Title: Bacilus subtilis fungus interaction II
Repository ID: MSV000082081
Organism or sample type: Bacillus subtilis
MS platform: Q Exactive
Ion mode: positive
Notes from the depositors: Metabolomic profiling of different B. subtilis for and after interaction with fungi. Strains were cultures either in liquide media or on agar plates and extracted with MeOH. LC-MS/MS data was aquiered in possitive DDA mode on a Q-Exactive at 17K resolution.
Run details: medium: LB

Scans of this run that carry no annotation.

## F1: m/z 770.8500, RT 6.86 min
        m/z  norm. int.
    90.9768        3616
   158.9644        5137
   226.9519       10000
   289.0816         325
   294.9389         385
   362.9266        3130
   430.9147        1414

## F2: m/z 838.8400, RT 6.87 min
        m/z  norm. int.
    90.9766        2815
   158.9644        4609
   226.9518       10000
   294.9377         397
   362.9289        2546
   430.9141        1582

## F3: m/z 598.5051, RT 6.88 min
        m/z  norm. int.
   109.0651        4858
   163.9892         479
   181.0499       10000
   198.9437         407
   199.0606        5493
   428.9782         498
   510.1684         508

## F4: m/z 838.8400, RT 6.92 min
        m/z  norm. int.
    90.9768        2262
   158.9643        3884
   226.9515       10000
   362.9265        2419
   403.0040         315
   430.9142        1523
   655.2263         302

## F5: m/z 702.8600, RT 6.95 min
        m/z  norm. int.
    90.9767        4038
   137.8303         306
   158.9641        5166
   226.9518       10000
   362.9257        1962
   641.0375         309

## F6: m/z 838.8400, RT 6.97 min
        m/z  norm. int.
    90.9766        3267
    98.9842         319
   144.1208         308
   148.9514         316
   158.9643        4316
   226.9519       10000
   300.7060         315
   362.9256        2505
   382.7839         320
   405.6868         327
   430.9141        1509
   477.5614         321
   504.5692         368
   657.2436         380

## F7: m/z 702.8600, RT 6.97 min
        m/z  norm. int.
    90.9768        4055
   158.9642        4531
   226.9517       10000
   294.9405         624
   362.9269        1774

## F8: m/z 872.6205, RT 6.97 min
        m/z  norm. int.
   167.9804         542
   270.1476         734
   272.1656         918
   288.1600         875
   588.3550         887
   735.1981         711
   736.4832        1025
   812.5974        1110
   872.6262       10000

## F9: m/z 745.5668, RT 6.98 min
        m/z  norm. int.
    76.8992         195
    89.0400         161
    90.0983         178
    94.8841         177
   119.9768         201
   124.8532         224
   195.0031        3367
   307.8062         245
   311.3145         203
   339.3361         202
   358.7359         201
   409.1824         315
   454.3604         199
   500.8841         183
   521.3115        1005
   550.9182         230
   553.7406         221
   563.8772         208
   610.7063         250
   633.4379        1455
   745.5598       10000

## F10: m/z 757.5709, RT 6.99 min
        m/z  norm. int.
    75.0668         248
    86.0933         332
    88.9485         259
    88.9541         269
   142.9347         334
   152.8265         269
   431.2513         612
   515.3823        1014
   645.4474        1283
   757.5715       10000

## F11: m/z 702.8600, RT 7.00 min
        m/z  norm. int.
    90.9767        4102
   158.9643        5669
   226.9518       10000
   362.9260        2115

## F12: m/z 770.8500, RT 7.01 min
        m/z  norm. int.
    90.9767        3225
   158.9642        5083
   226.9519       10000
   362.9271        2144
   430.9119        1045

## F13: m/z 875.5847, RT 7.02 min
        m/z  norm. int.
    99.8889         342
   213.0912         748
   231.1006        1292
   241.0869        1418
   259.0953        3201
   277.1071         768
   287.0925        1538
   305.1017        1598
   323.1113        3076
   501.3298         409
   592.7087         453
   815.5618        1278
   851.8107         393
   875.5859       10000

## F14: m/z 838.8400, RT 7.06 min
        m/z  norm. int.
    90.9768        3276
   158.9641        4648
   226.9520       10000
   351.2922         328
   362.9283        3142
   430.9142        1910

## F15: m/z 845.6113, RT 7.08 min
        m/z  norm. int.
   107.8554         125
   161.0967         285
   186.1499         176
   189.0907         348
   205.0870         162
   207.1019        1124
   217.0873         238
   233.0808         296
   235.0975        1099
   261.0757         242
   279.0861         601
   297.0974         981
   441.9046         179
   449.2173         226
   561.3414         349
   673.4664        1043
   733.4920         272
   785.5895        1339
   845.6120       10000

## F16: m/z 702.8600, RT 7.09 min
        m/z  norm. int.
    90.9767        3105
   158.9642        5698
   226.9517       10000
   362.9268        1547

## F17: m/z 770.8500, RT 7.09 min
        m/z  norm. int.
    90.9767        3887
   158.9643        5308
   226.9518       10000
   294.9380         329
   362.9270        1467
   430.9129         892

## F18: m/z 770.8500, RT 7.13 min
        m/z  norm. int.
    90.9767        3022
   158.9643        4048
   226.9518       10000
   362.9269        2207
   430.9140        1063

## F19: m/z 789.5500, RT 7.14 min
        m/z  norm. int.
   130.8690         428
   189.0917         461
   207.1016         526
   233.0813         598
   235.0974        2148
   279.0854        1451
   297.0972         831
   400.9088         457
   407.9654         479
   450.8774         475
   462.4304         427
   617.4042         511
   677.4153         634
   708.1281         464
   789.5502       10000

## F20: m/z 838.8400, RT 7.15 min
        m/z  norm. int.
    90.9767        2583
   158.9644        4233
   226.9518       10000
   294.9375         319
   362.9273        2751
   430.9142        2026

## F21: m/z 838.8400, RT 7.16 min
        m/z  norm. int.
    90.9767        2378
   158.9644        4905
   226.9519       10000
   294.9384         643
   362.9260        2462
   430.9139        1902

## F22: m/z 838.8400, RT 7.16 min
        m/z  norm. int.
    90.9768        2419
   158.9642        4714
   226.9518       10000
   294.9397         329
   362.9280        2341
   430.9148        1910

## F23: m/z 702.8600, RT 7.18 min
        m/z  norm. int.
    90.9768        3826
   158.9642        5020
   226.9296         360
   226.9518       10000
   294.9398         348
   362.9272        2152

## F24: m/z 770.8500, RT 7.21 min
        m/z  norm. int.
    90.9768        3420
   158.9643        4441
   226.9519       10000
   241.0707         381
   362.9272        2581
   430.9175        1081

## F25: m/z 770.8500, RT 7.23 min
        m/z  norm. int.
    90.9767        2815
   158.9644        3691
   226.9519       10000
   362.9274        1768
   430.9153         991

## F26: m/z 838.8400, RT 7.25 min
        m/z  norm. int.
    90.9767        2771
   158.9642        4802
   226.9519       10000
   294.9388         627
   362.9276        2257
   430.9142        1720

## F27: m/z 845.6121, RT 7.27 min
        m/z  norm. int.
    79.0351         153
   127.0989         200
   187.0748         355
   189.0908         855
   207.1023        1163
   217.0861         323
   233.0814         796
   235.0975         370
   251.0913         328
   261.0759         350
   279.0862        1095
   297.0961        1377
   391.0559         214
   471.5592         196
   561.3445         351
   596.3832         254
   673.4632         889
   785.5917         822
   811.8192         243
   843.7034         220
   845.6127       10000

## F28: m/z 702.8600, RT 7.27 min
        m/z  norm. int.
    90.9768        3728
   158.9642        5479
   226.9519       10000
   294.9395         322
   362.9276        1998
   430.9135         302

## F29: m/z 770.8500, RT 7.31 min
        m/z  norm. int.
    90.9767        3669
   158.9643        4578
   226.9519       10000
   362.9275        2434
   430.9152         922

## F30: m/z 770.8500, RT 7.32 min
        m/z  norm. int.
    90.9767        2827
   158.9641        4060
   226.9517       10000
   362.9263        2111
   430.9128         726

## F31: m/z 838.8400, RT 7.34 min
        m/z  norm. int.
    90.9767        2585
   158.9642        4570
   226.9518       10000
   362.9266        1731
   430.9125        1604

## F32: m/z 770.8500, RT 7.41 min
        m/z  norm. int.
    90.9767        3911
   158.9642        5254
   226.9519       10000
   362.9269        1832
   430.9142         954

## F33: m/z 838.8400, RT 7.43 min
        m/z  norm. int.
    90.9767        2825
   158.9642        4763
   226.9518       10000
   294.9386         591
   362.9272        3870
   430.9132        1810

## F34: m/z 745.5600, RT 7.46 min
        m/z  norm. int.
   164.1764         239
   195.0030        5293
   207.0826         269
   297.0566         311
   331.7465         262
   409.1838         436
   521.3072        1130
   531.4268         314
   573.4886         449
   617.6843         297
   633.4350        2029
   745.5586       10000

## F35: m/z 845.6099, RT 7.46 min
        m/z  norm. int.
   153.9603         279
   168.9659         319
   177.0911         363
   187.0763         542
   189.0910         420
   205.0865        1592
   207.1012         332
   233.0807        2964
   251.0917        1511
   261.0757        2261
   279.0856        3604
   297.0962        3684
   305.1042         349
   306.2820         387
   845.6104       10000

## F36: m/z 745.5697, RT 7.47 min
        m/z  norm. int.
   146.0984         251
   195.0030        4458
   269.7946         239
   301.9205         214
   312.8099         224
   409.1843         444
   455.1443         258
   485.3010         269
   521.3069        1086
   587.2227         245
   633.4319        2181
   745.5599       10000

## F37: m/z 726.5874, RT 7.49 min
        m/z  norm. int.
   115.1209         350
   135.0808         391
   161.0598         606
   163.0755        3088
   181.0496        6230
   181.0862        1472
   191.0693         357
   207.0653        2086
   209.0803        3337
   235.0609        2588
   253.0706       10000
   271.0811         639
   309.1322        2004
   327.1446         818
   341.9319         405
   518.6198         412

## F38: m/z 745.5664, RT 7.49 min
        m/z  norm. int.
    83.0852         209
    96.0193         207
   195.0030        5103
   204.0701         226
   324.0851         225
   413.4435         223
   503.2866         251
   521.3101         801
   633.4357        2104
   745.5596       10000

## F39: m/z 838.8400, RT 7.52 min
        m/z  norm. int.
    90.9767        2629
   158.9642        4233
   226.9518       10000
   294.9392         542
   362.9272        2167
   430.9154        1046

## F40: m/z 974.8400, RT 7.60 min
        m/z  norm. int.
    90.9764        2903
    91.9251         380
   158.9643        4551
   226.9518       10000
   259.0941         337
   362.9268        1953
   430.9150        2686
   499.5591         345

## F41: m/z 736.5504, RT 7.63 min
        m/z  norm. int.
   124.9380        4940
   167.9796       10000
   185.9903        1984
   194.1282        1411
   203.8697        1223
   401.2051        3047
   466.2326        1735
   520.4363        5498
   569.1005        1556

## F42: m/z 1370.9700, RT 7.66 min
        m/z  norm. int.
   383.1417        1764
   439.2039        3989
   495.2664       10000
   551.3285        6543
   607.3909        6064
   663.4542        7637

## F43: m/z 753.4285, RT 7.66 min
        m/z  norm. int.
   176.9926         594
   198.9744        9482
   216.9855         580
   483.2934        1288
   511.3257         493
   685.4367       10000

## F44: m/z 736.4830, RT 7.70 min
        m/z  norm. int.
   124.9376        1337
   142.9481         211
   167.9799        3315
   176.9927         388
   182.9796         103
   185.9905        1132
   226.0211         226
   287.1956         340
   315.2267         567
   401.2070        1383
   423.1888         773
   429.2381         591
   451.2207         312
   466.2310         983
   494.2625         417
   693.4457         390
   736.4875       10000

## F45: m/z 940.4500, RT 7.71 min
        m/z  norm. int.
    90.9768        1479
   124.9377         314
   158.9647        1543
   167.9801        1488
   185.9902         641
   226.9521        1831
   401.2072         574
   466.2301         552
   736.4868       10000

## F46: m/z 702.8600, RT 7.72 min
        m/z  norm. int.
    90.9767        3035
   158.9642        3774
   226.9518       10000
   294.9393         478
   362.9273        2037
   430.9142         458

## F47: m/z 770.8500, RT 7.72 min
        m/z  norm. int.
    90.9768        2045
    91.9310         611
   109.0555         437
   158.9646        3896
   226.9519       10000
   264.9047         493
   288.7523         551
   344.2267         496
   362.9271        2668
   394.7346         554
   430.9142         913
   484.4771         656
   536.5959         508
   708.2917         601
